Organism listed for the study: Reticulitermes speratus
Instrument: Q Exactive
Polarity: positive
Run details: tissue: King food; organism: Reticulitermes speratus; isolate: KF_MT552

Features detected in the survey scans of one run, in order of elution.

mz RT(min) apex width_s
652.588 35.13 5.7e4 12
532.509 35.13 5.2e4 12
660.542 35.13 5.1e4 10
366.212 35.13 4.5e4 153
732.554 35.17 1.5e5 10
378.249 35.17 4.0e4 35
762.503 35.20 7.5e4 14
577.495 35.20 5.0e4 10
577.519 35.23 1.5e5 12
304.196 35.23 1.0e5 16
817.456 35.23 8.0e4 10
1436.069 35.23 7.9e4 8
774.460 35.23 5.2e4 8
802.491 35.23 5.0e4 10
430.244 35.23 4.2e4 74
311.257 35.23 4.0e4 16
618.567 35.26 6.2e4 10
304.313 35.30 1.6e5 23
624.236 35.30 6.2e4 105
330.008 35.30 4.9e4 24
297.083 35.30 4.3e4 67
772.585 35.33 2.3e5 12
745.622 35.33 1.6e5 12
276.217 35.33 1.0e5 274
287.238 35.33 9.6e4 32
604.551 35.33 6.1e4 10
494.296 35.33 5.2e4 49
796.583 35.36 1.0e5 14
304.298 35.36 8.3e4 39
251.037 35.36 5.4e4 45
750.541 35.36 5.4e4 8
702.541 35.36 5.4e4 22
594.510 35.36 4.4e4 12
686.557 35.40 7.1e4 13
544.419 35.40 5.0e4 26
946.682 35.43 1.0e5 10
448.254 35.43 6.4e4 109
758.569 35.46 2.3e5 12
287.205 35.46 1.0e5 276
287.186 35.46 6.6e4 29
464.249 35.46 5.2e4 223
465.145 35.46 5.1e4 17
402.212 35.46 4.0e4 65
603.510 35.49 1.4e5 8
608.387 35.49 1.4e5 34
844.477 35.49 6.0e4 13
726.463 35.49 5.9e4 11
363.173 35.49 4.3e4 75
506.260 35.49 4.2e4 35
607.392 35.52 1.8e5 10
304.200 35.52 1.5e5 19
1406.999 35.52 1.0e5 8
755.539 35.52 8.9e4 8
379.249 35.52 7.2e4 13
550.322 35.52 4.9e4 19
872.584 35.52 4.6e4 12
287.270 35.52 4.6e4 13
253.143 35.52 4.5e4 116
625.238 35.52 4.1e4 17
290.230 35.52 3.9e4 37
744.610 35.56 1.4e5 8
1511.084 35.56 1.3e5 10
603.439 35.56 1.2e5 10
763.526 35.56 1.1e5 10
828.509 35.56 1.1e5 13
1510.082 35.56 8.6e4 8
1128.815 35.56 7.9e4 10
311.257 35.56 7.5e4 10
800.474 35.56 6.1e4 10
406.244 35.56 5.8e4 99
522.291 35.56 5.4e4 138
357.236 35.56 5.3e4 24
813.531 35.56 5.2e4 11
762.220 35.56 4.8e4 44
281.166 35.56 4.3e4 35
269.175 35.56 4.0e4 84
571.513 35.59 1.9e5 25
587.465 35.59 1.3e5 10
843.471 35.59 1.2e5 13
788.517 35.59 1.0e5 15
477.224 35.59 5.6e4 61
292.175 35.59 5.5e4 95
394.207 35.59 3.9e4 99
591.438 35.62 5.1e4 16
706.539 35.65 1.1e5 14
540.536 35.65 6.6e4 16
552.535 35.69 1.5e5 12
660.542 35.69 4.7e4 21
608.525 35.72 1.7e5 19
582.545 35.72 4.3e4 12
304.292 35.76 6.9e4 37
662.593 35.79 8.4e4 10
687.582 35.79 7.3e4 12
796.583 35.79 5.1e4 16
752.559 35.79 4.8e4 8
757.623 35.82 1.3e5 10
754.536 35.82 7.3e4 11
304.319 35.82 6.3e4 29
609.529 35.82 6.1e4 31
813.619 35.82 4.5e4 12
380.228 35.85 7.2e4 78
782.510 35.88 1.8e5 13
603.536 35.88 6.8e4 7
788.517 35.88 4.3e4 9
281.247 35.88 4.0e4 195
320.170 35.91 8.0e4 89
434.275 35.91 6.1e4 155
423.777 35.91 5.6e4 27
350.181 35.91 5.2e4 29
335.222 35.91 4.3e4 50
746.606 35.95 2.1e5 14
396.223 35.95 5.3e4 91
460.292 35.95 4.0e4 25
801.620 36.01 1.7e5 14
304.194 36.01 1.5e5 14
686.557 36.01 1.1e5 14
287.237 36.01 8.2e4 85
401.262 36.01 6.2e4 21
249.185 36.01 5.3e4 12
299.258 36.01 4.5e4 103
304.306 36.05 1.4e5 19
304.295 36.05 1.2e5 19
602.415 36.05 9.8e4 10
246.101 36.05 9.0e4 257
558.434 36.05 7.9e4 23
582.546 36.05 5.1e4 10
348.166 36.05 4.4e4 106
462.234 36.05 4.1e4 77
575.465 36.08 1.9e5 10
591.439 36.08 9.9e4 12
535.472 36.08 7.7e4 6
639.496 36.08 7.5e4 8
348.071 36.08 5.1e4 31
527.859 36.08 5.1e4 39
304.314 36.11 6.6e4 33
812.617 36.14 9.7e4 13
432.223 36.14 4.1e4 113
546.525 36.17 2.1e5 9
478.265 36.17 5.0e4 112
930.718 36.17 4.2e4 7
502.483 36.20 9.2e4 9
772.622 36.23 9.8e4 11
754.536 36.26 1.1e5 10
449.399 36.33 1.2e5 10
702.543 36.33 1.1e5 19
547.528 36.36 8.0e4 8
660.578 36.40 2.3e5 10
304.307 36.40 1.4e5 12
665.532 36.40 6.3e4 11
304.303 36.43 1.3e5 29
664.457 36.43 1.1e5 11
304.199 36.43 9.1e4 17
736.609 36.43 7.9e4 8
601.481 36.43 5.9e4 16
476.250 36.43 4.5e4 20
770.570 36.46 1.1e5 19
754.619 36.46 7.1e4 8
423.777 36.46 4.5e4 47
302.196 36.46 4.0e4 258
618.567 36.49 1.3e5 13
304.287 36.49 6.3e4 25
490.265 36.49 5.1e4 11
462.270 36.49 4.9e4 93
354.115 36.49 4.5e4 87
704.560 36.52 1.0e5 13
654.603 36.52 7.8e4 8
490.318 36.52 5.0e4 32
676.298 36.52 4.1e4 50
579.439 36.55 1.2e5 11
285.243 36.55 6.0e4 33
460.291 36.55 4.7e4 33
759.638 36.59 6.6e4 13
523.472 36.62 1.4e5 12
597.529 36.62 1.2e5 26
269.138 36.62 4.1e4 19
559.438 36.65 4.5e4 15
622.541 36.65 4.2e4 29
752.559 36.69 2.0e5 9
566.551 36.69 1.4e5 13
304.189 36.69 1.1e5 19
458.162 36.69 4.9e4 214
415.175 36.69 4.4e4 202
558.434 36.71 7.5e4 26
670.562 36.71 6.8e4 21
265.132 36.71 4.4e4 69
482.405 36.71 3.9e4 29
304.311 36.75 1.2e5 23
922.683 36.75 1.0e5 9
500.468 36.75 7.0e4 7
947.591 36.75 6.7e4 11
730.573 36.78 2.1e5 15
605.455 36.78 1.8e5 12
826.573 36.78 1.2e5 11
528.499 36.78 7.5e4 8
550.491 36.78 4.0e4 12
624.236 36.81 2.4e5 12
586.531 36.81 1.5e5 12
388.196 36.81 4.5e4 99
814.633 36.87 2.2e5 14
665.533 36.87 1.8e5 12
